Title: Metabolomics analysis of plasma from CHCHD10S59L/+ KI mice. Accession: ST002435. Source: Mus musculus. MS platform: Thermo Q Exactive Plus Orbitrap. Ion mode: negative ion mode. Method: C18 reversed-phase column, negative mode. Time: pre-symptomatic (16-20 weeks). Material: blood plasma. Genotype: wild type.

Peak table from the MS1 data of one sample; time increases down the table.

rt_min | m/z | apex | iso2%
2.02 | 613.142 | 9.0e5 | -
2.03 | 711.110 | 1.5e5 | -
2.03 | 130.050 | 5.2e5 | -
2.03 | 667.065 | 1.3e5 | -
2.04 | 99.925 | 5.9e5 | -
2.06 | 237.934 | 3.0e5 | -
2.06 | 73.028 | 9.2e5 | -
2.06 | 99.925 | 5.2e5 | -
2.06 | 147.065 | 2.8e5 | -
2.06 | 259.999 | 2.4e5 | -
2.06 | 171.027 | 2.3e5 | -
2.06 | 232.998 | 2.0e5 | -
2.06 | 202.965 | 1.8e5 | -
2.06 | 222.989 | 1.3e5 | -
2.06 | 185.962 | 1.3e5 | -
2.07 | 253.919 | 6.8e5 | -
2.07 | 119.034 | 4.7e5 | -
2.07 | 118.926 | 3.7e5 | -
2.07 | 160.892 | 1.8e5 | -
2.07 | 245.983 | 1.7e5 | -
2.08 | 227.905 | 5.4e5 | 69
2.09 | 118.926 | 3.0e5 | -
2.09 | 162.893 | 2.2e5 | -
2.11 | 96.949 | 1.5e5 | -
2.12 | 287.053 | 2.6e5 | -
2.12 | 159.893 | 1.5e5 | -
2.14 | 118.926 | 3.2e5 | -
2.14 | 237.888 | 1.7e5 | -
2.14 | 169.882 | 1.3e5 | -
2.14 | 119.034 | 4.3e5 | -
2.16 | 303.084 | 2.0e5 | -
2.17 | 262.026 | 1.5e5 | -
2.18 | 145.050 | 2.6e5 | -
2.19 | 96.949 | 2.2e5 | -
2.20 | 61.987 | 2.8e5 | -
2.20 | 358.811 | 2.1e5 | -
2.20 | 119.034 | 4.9e5 | -
2.20 | 215.886 | 1.6e5 | -
2.21 | 99.925 | 5.3e5 | -
2.21 | 114.933 | 6.0e5 | -
2.24 | 198.885 | 1.4e5 | -
2.24 | 195.810 | 7.6e5 | -
2.24 | 199.805 | 5.3e5 | -
2.24 | 99.925 | 4.8e5 | -
2.24 | 247.839 | 2.8e5 | -
2.24 | 291.866 | 1.8e5 | -
2.24 | 217.865 | 1.8e5 | -
2.24 | 123.945 | 1.2e5 | -
2.25 | 213.888 | 4.7e5 | -
2.25 | 239.903 | 4.3e5 | -
2.27 | 119.034 | 4.4e5 | -
2.28 | 133.050 | 2.1e5 | -
2.28 | 118.926 | 3.0e5 | -
2.29 | 96.949 | 1.8e5 | -
2.30 | 117.018 | 3.7e5 | -
2.30 | 119.034 | 5.7e5 | -
2.30 | 229.902 | 3.0e5 | -
2.30 | 124.890 | 1.3e5 | -
2.31 | 122.893 | 3.4e5 | -
2.31 | 253.919 | 5.1e5 | -
2.31 | 171.027 | 2.0e5 | -
2.31 | 232.998 | 1.7e5 | -
2.32 | 247.963 | 6.0e5 | -
2.32 | 259.999 | 2.4e5 | -
2.32 | 222.989 | 2.1e5 | -
2.32 | 227.905 | 4.3e5 | -
2.32 | 61.987 | 2.8e5 | -
2.33 | 122.893 | 3.9e5 | -
2.33 | 245.983 | 1.4e5 | -
2.33 | 185.962 | 1.3e5 | -
2.34 | 99.925 | 5.3e5 | -
2.34 | 97.958 | 3.6e5 | -
2.34 | 183.876 | 2.5e5 | -
2.34 | 205.035 | 1.2e5 | -
2.35 | 239.887 | 1.7e5 | -
2.37 | 103.919 | 9.3e5 | -
2.37 | 118.926 | 3.8e5 | -
2.38 | 134.894 | 6.7e5 | -
2.39 | 99.925 | 5.3e5 | -
2.40 | 98.963 | 3.8e5 | -
2.41 | 118.926 | 3.2e5 | -
2.43 | 118.926 | 3.1e5 | -
2.45 | 114.933 | 5.8e5 | -
2.47 | 96.949 | 2.2e5 | -
2.47 | 145.050 | 4.4e5 | -
2.48 | 118.926 | 3.3e5 | -
2.48 | 164.947 | 1.9e5 | -
2.50 | 159.029 | 4.1e5 | -
2.51 | 226.918 | 1.8e5 | -
2.52 | 118.926 | 3.1e5 | -
2.52 | 390.108 | 3.0e5 | -
2.53 | 118.926 | 3.3e5 | -
2.54 | 114.933 | 5.1e5 | -
2.54 | 202.108 | 4.8e5 | -
2.54 | 227.067 | 2.4e5 | -
2.55 | 312.096 | 2.2e5 | -
2.55 | 273.073 | 1.4e5 | -
2.56 | 118.926 | 3.0e5 | -
2.57 | 119.034 | 4.3e5 | -
2.57 | 99.925 | 4.7e5 | -
2.57 | 180.912 | 1.9e5 | -
2.57 | 204.892 | 1.9e5 | -
2.60 | 96.949 | 2.0e5 | -
2.62 | 118.926 | 3.1e5 | -
2.64 | 309.870 | 1.3e5 | -
2.65 | 99.925 | 4.7e5 | -
2.65 | 96.949 | 1.9e5 | -
2.67 | 118.926 | 2.9e5 | -
2.69 | 426.065 | 2.8e5 | -
2.75 | 773.199 | 1.5e5 | -
2.76 | 96.949 | 1.4e5 | -
2.76 | 118.926 | 2.9e5 | -
2.76 | 98.963 | 2.5e5 | -
2.77 | 129.018 | 5.5e5 | -
2.77 | 85.028 | 2.1e5 | -
2.79 | 111.008 | 2.0e5 | -
2.81 | 180.033 | 1.4e5 | -
2.83 | 118.926 | 2.8e5 | -
2.83 | 99.925 | 4.7e5 | -
2.88 | 103.039 | 5.4e5 | -
2.89 | 99.925 | 4.7e5 | -
2.90 | 118.926 | 2.6e5 | -
2.92 | 99.925 | 4.2e5 | -
2.93 | 87.044 | 3.8e5 | -
2.93 | 96.949 | 1.4e5 | -
2.93 | 257.897 | 1.3e5 | -
2.93 | 103.039 | 4.8e5 | -
2.93 | 291.877 | 2.3e5 | -
2.93 | 247.963 | 2.3e5 | -
2.94 | 275.958 | 5.9e5 | -
2.94 | 118.926 | 2.7e5 | -
2.94 | 117.018 | 2.3e5 | -
2.94 | 255.900 | 2.1e5 | -
2.94 | 281.914 | 1.9e5 | -
2.94 | 113.023 | 3.0e5 | -
2.94 | 293.874 | 1.9e5 | -
2.94 | 265.929 | 1.3e5 | -
2.96 | 404.017 | 1.7e5 | -
2.98 | 305.100 | 2.2e5 | -
2.98 | 103.039 | 4.1e5 | -
3.02 | 117.018 | 2.3e5 | -
3.03 | 99.925 | 4.6e5 | -
3.03 | 118.926 | 2.8e5 | -
3.04 | 160.061 | 3.0e5 | -
3.05 | 352.854 | 4.8e5 | -
3.08 | 118.926 | 2.8e5 | -
3.10 | 103.039 | 3.9e5 | -
3.14 | 118.926 | 2.7e5 | -
3.18 | 205.936 | 2.0e5 | -
3.21 | 117.018 | 2.2e5 | -
3.22 | 118.926 | 2.4e5 | -
3.23 | 103.039 | 3.3e5 | -
3.26 | 118.926 | 2.6e5 | -
3.30 | 118.926 | 2.8e5 | -
3.32 | 103.039 | 3.4e5 | -
3.33 | 117.918 | 1.3e5 | -
3.34 | 144.923 | 6.0e5 | -
3.34 | 99.925 | 5.2e5 | -
3.36 | 147.044 | 2.2e5 | -
3.36 | 232.059 | 3.9e5 | -
3.36 | 299.936 | 2.0e5 | -
3.36 | 428.068 | 1.4e5 | -
3.37 | 308.995 | 7.5e5 | -
3.37 | 326.911 | 1.7e5 | 32
3.37 | 370.128 | 1.6e5 | -
3.37 | 294.030 | 2.0e5 | -
3.37 | 324.914 | 2.0e5 | -
3.37 | 297.939 | 1.6e5 | -
3.37 | 298.966 | 1.3e5 | -
3.38 | 355.000 | 1.9e5 | -
3.38 | 147.044 | 1.7e5 | -
3.38 | 142.050 | 1.6e5 | -
3.38 | 312.003 | 1.3e5 | -
3.38 | 474.074 | 1.3e5 | -
3.38 | 100.039 | 1.3e5 | -
3.38 | 248.033 | 1.2e5 | -
3.38 | 318.010 | 1.5e5 | -
3.39 | 123.901 | 1.6e5 | -
3.40 | 113.925 | 2.1e5 | -
3.43 | 99.925 | 4.9e5 | -
3.44 | 117.018 | 2.1e5 | -
3.49 | 113.925 | 2.1e5 | -
3.49 | 118.926 | 2.7e5 | -
3.51 | 163.941 | 2.4e5 | -
3.53 | 103.039 | 2.9e5 | -
3.55 | 117.018 | 1.8e5 | -
3.59 | 117.018 | 2.1e5 | -
3.59 | 111.019 | 1.7e5 | -
3.63 | 103.039 | 2.7e5 | -
3.67 | 99.925 | 4.3e5 | -
3.67 | 202.072 | 2.4e5 | -
3.69 | 111.019 | 1.7e5 | -
3.70 | 117.018 | 2.2e5 | -
3.72 | 90.932 | 2.3e5 | -
3.75 | 113.023 | 2.2e5 | -
3.79 | 90.026 | 2.1e5 | -
3.80 | 245.114 | 4.2e5 | -
3.80 | 103.039 | 2.6e5 | -
3.80 | 179.936 | 2.5e5 | -
3.80 | 117.018 | 2.0e5 | -
3.82 | 90.932 | 2.1e5 | -
3.84 | 113.023 | 2.8e5 | -
3.84 | 387.115 | 1.3e5 | -
3.85 | 117.018 | 2.1e5 | -
3.87 | 170.941 | 1.8e5 | -
3.89 | 117.055 | 2.4e5 | -
3.94 | 101.023 | 3.5e5 | -
3.94 | 113.023 | 2.2e5 | -
3.97 | 198.936 | 7.9e5 | -
3.98 | 113.023 | 2.1e5 | -
4.04 | 209.834 | 2.1e5 | -
4.04 | 113.925 | 1.8e5 | -
4.07 | 113.925 | 1.6e5 | -
4.07 | 142.050 | 1.3e5 | -
4.11 | 113.925 | 1.6e5 | -
4.12 | 90.932 | 1.8e5 | -
4.16 | 197.902 | 3.0e5 | -
4.21 | 207.836 | 6.0e5 | -
4.21 | 227.894 | 2.0e5 | -
4.23 | 90.932 | 2.1e5 | -
4.26 | 235.072 | 1.3e5 | -
4.32 | 90.932 | 1.9e5 | -
4.35 | 118.926 | 2.5e5 | -
4.35 | 113.023 | 2.3e5 | -
4.35 | 285.910 | 2.2e5 | -
4.35 | 205.839 | 6.4e5 | -
4.35 | 225.897 | 5.7e5 | -
4.36 | 113.925 | 1.9e5 | -
4.37 | 90.932 | 1.7e5 | -
4.41 | 90.932 | 2.0e5 | -
4.46 | 118.926 | 2.4e5 | -
4.46 | 113.925 | 1.8e5 | -
4.51 | 427.991 | 3.0e5 | -
4.52 | 351.056 | 3.0e5 | -
4.52 | 151.025 | 2.9e5 | -
4.53 | 236.930 | 1.9e5 | -
4.57 | 99.925 | 4.8e5 | -
4.57 | 353.011 | 2.4e5 | -
4.57 | 308.099 | 2.1e5 | -
4.60 | 90.932 | 1.9e5 | -
4.64 | 233.931 | 2.9e5 | -
4.66 | 219.845 | 1.6e5 | -
4.72 | 111.019 | 2.1e5 | -
4.72 | 241.921 | 1.5e5 | -
4.73 | 261.979 | 2.3e5 | -
4.73 | 73.028 | 1.6e5 | -
4.74 | 176.826 | 1.3e5 | -
4.78 | 101.023 | 3.7e5 | -
4.78 | 146.938 | 2.4e5 | -
4.78 | 159.859 | 2.1e5 | -
4.78 | 257.914 | 1.5e5 | -
4.80 | 159.065 | 2.0e5 | -
4.80 | 97.065 | 1.3e5 | -
4.84 | 117.055 | 7.7e5 | -
4.85 | 241.921 | 1.6e5 | -
4.86 | 261.979 | 2.5e5 | -
4.88 | 117.018 | 3.0e5 | -
4.88 | 144.923 | 5.9e5 | -
4.90 | 309.110 | 6.2e5 | -
4.93 | 328.046 | 1.4e5 | -
4.94 | 90.932 | 2.2e5 | -
4.99 | 164.071 | 7.0e5 | -
4.99 | 236.093 | 4.2e5 | -
5.01 | 394.112 | 1.5e5 | -
5.09 | 118.926 | 2.8e5 | -
5.10 | 313.057 | 7.0e5 | -
5.10 | 144.923 | 6.4e5 | -
5.11 | 187.873 | 1.4e5 | -
5.11 | 137.023 | 1.3e5 | -
5.13 | 241.083 | 5.4e5 | -
5.13 | 287.089 | 4.1e5 | -
5.15 | 231.932 | 4.1e5 | -
5.21 | 163.846 | 1.5e5 | -
5.22 | 144.923 | 6.3e5 | -
5.23 | 118.926 | 2.9e5 | -
5.25 | 134.894 | 7.3e5 | -
5.25 | 357.021 | 1.2e5 | -
5.26 | 407.173 | 2.6e5 | -
5.26 | 116.049 | 2.5e5 | -
5.26 | 338.947 | 1.8e5 | -
5.26 | 351.014 | 1.6e5 | -
5.26 | 552.096 | 1.3e5 | -
5.26 | 394.011 | 4.2e5 | -
5.26 | 333.041 | 3.6e5 | -
5.26 | 117.018 | 2.9e5 | -
5.26 | 287.044 | 2.9e5 | -
5.26 | 429.155 | 2.5e5 | -
5.26 | 261.042 | 1.8e5 | 37
5.26 | 336.950 | 1.5e5 | -
5.27 | 348.006 | 8.0e5 | -
5.27 | 144.923 | 7.7e5 | -
5.27 | 61.987 | 3.0e5 | -
5.28 | 117.018 | 2.4e5 | -
5.29 | 118.926 | 2.6e5 | -
5.30 | 653.156 | 1.8e5 | -
5.31 | 204.981 | 5.9e5 | -
5.31 | 100.003 | 1.8e5 | -
5.32 | 262.034 | 1.3e5 | -
5.32 | 298.105 | 2.7e5 | -
5.32 | 118.926 | 2.6e5 | -
5.35 | 195.810 | 1.7e5 | -
5.36 | 330.131 | 1.6e5 | -
5.40 | 255.822 | 1.4e5 | -
5.40 | 213.004 | 6.7e5 | -
5.40 | 169.014 | 2.1e5 | -
5.41 | 118.926 | 2.8e5 | -
5.41 | 90.932 | 2.2e5 | -
5.43 | 197.808 | 2.1e5 | -
5.48 | 123.901 | 1.5e5 | -
5.48 | 411.110 | 1.5e5 | -
5.48 | 118.931 | 1.3e5 | -
5.48 | 215.033 | 8.7e5 | -
5.48 | 207.836 | 5.6e5 | -
5.48 | 117.018 | 4.0e5 | -
5.48 | 92.927 | 2.6e5 | -
5.48 | 128.959 | 2.6e5 | -
5.48 | 132.029 | 2.2e5 | -
5.48 | 215.067 | 2.0e5 | -
5.48 | 162.838 | 2.0e5 | -
5.48 | 209.834 | 1.9e5 | -
5.51 | 229.874 | 1.4e5 | -
5.52 | 122.893 | 3.9e5 | -
5.55 | 205.839 | 5.4e5 | -
5.56 | 428.112 | 4.5e5 | 26
5.56 | 117.018 | 2.7e5 | -
5.60 | 118.926 | 3.0e5 | -
5.62 | 157.862 | 3.2e5 | -
5.62 | 160.841 | 1.8e5 | -
5.63 | 174.828 | 3.4e5 | -
5.64 | 225.088 | 1.3e5 | -
5.65 | 172.829 | 8.3e5 | -
5.65 | 286.091 | 4.7e5 | -
5.65 | 184.061 | 3.2e5 | -
5.65 | 271.015 | 2.2e5 | -
5.65 | 317.021 | 1.4e5 | -
5.65 | 318.029 | 1.8e5 | -
5.69 | 176.038 | 3.9e5 | -
5.72 | 161.849 | 1.3e5 | -
5.73 | 357.083 | 3.5e5 | -
5.75 | 254.115 | 1.3e5 | -
5.77 | 200.092 | 1.2e5 | -
5.79 | 266.067 | 1.4e5 | -
5.80 | 203.082 | 1.7e5 | -
5.81 | 365.136 | 6.9e5 | -
5.81 | 275.104 | 1.3e5 | -
5.89 | 115.039 | 5.1e5 | -
5.92 | 200.092 | 8.6e5 | -
5.93 | 168.066 | 1.8e5 | -
5.93 | 395.194 | 3.1e5 | -
5.94 | 180.861 | 1.6e5 | -
5.95 | 93.033 | 2.8e5 | -
5.97 | 118.926 | 2.9e5 | -
5.99 | 287.017 | 3.2e5 | -
5.99 | 117.018 | 2.4e5 | -
6.01 | 129.055 | 1.4e5 | -
6.01 | 99.044 | 1.6e5 | -
6.03 | 249.038 | 2.5e5 | -
6.03 | 187.061 | 2.0e5 | -
6.03 | 187.941 | 1.6e5 | -
6.03 | 135.044 | 1.4e5 | -
6.03 | 163.039 | 1.5e5 | -
6.03 | 325.974 | 1.2e5 | -
6.06 | 202.108 | 1.3e5 | -
6.07 | 146.053 | 3.7e5 | -
6.08 | 146.960 | 2.9e5 | -
6.10 | 179.034 | 1.3e5 | -
6.13 | 382.101 | 2.2e5 | -
6.14 | 118.926 | 2.9e5 | -
6.16 | 118.926 | 2.9e5 | -
6.18 | 208.061 | 5.6e5 | -
6.20 | 204.981 | 2.8e5 | -
6.21 | 83.049 | 1.3e5 | -
6.22 | 117.018 | 2.3e5 | -
6.22 | 101.060 | 4.6e5 | -
6.23 | 157.050 | 1.3e5 | -
6.24 | 229.003 | 1.7e5 | -
6.25 | 131.070 | 1.6e5 | -
6.25 | 279.139 | 1.6e5 | -
6.25 | 235.020 | 1.3e5 | -
6.26 | 344.999 | 4.4e5 | -
6.26 | 342.000 | 2.6e5 | -
6.26 | 167.032 | 8.4e5 | -
6.26 | 259.130 | 4.2e5 | -
6.26 | 289.974 | 3.2e5 | -
6.26 | 118.926 | 3.0e5 | -
6.28 | 156.066 | 6.4e5 | -
6.28 | 202.108 | 4.0e5 | -
6.30 | 274.003 | 1.3e5 | -
6.30 | 213.038 | 1.2e5 | -
6.34 | 158.081 | 5.9e5 | -
6.38 | 300.193 | 1.4e5 | -
6.38 | 276.157 | 1.7e5 | -
6.38 | 144.045 | 1.4e5 | -
6.40 | 224.056 | 1.7e5 | -
6.42 | 125.023 | 2.9e5 | -
6.43 | 169.014 | 7.4e5 | -
6.45 | 190.054 | 6.3e5 | -
6.46 | 291.084 | 3.5e5 | -
6.50 | 219.087 | 6.7e5 | -
6.50 | 281.112 | 2.2e5 | -
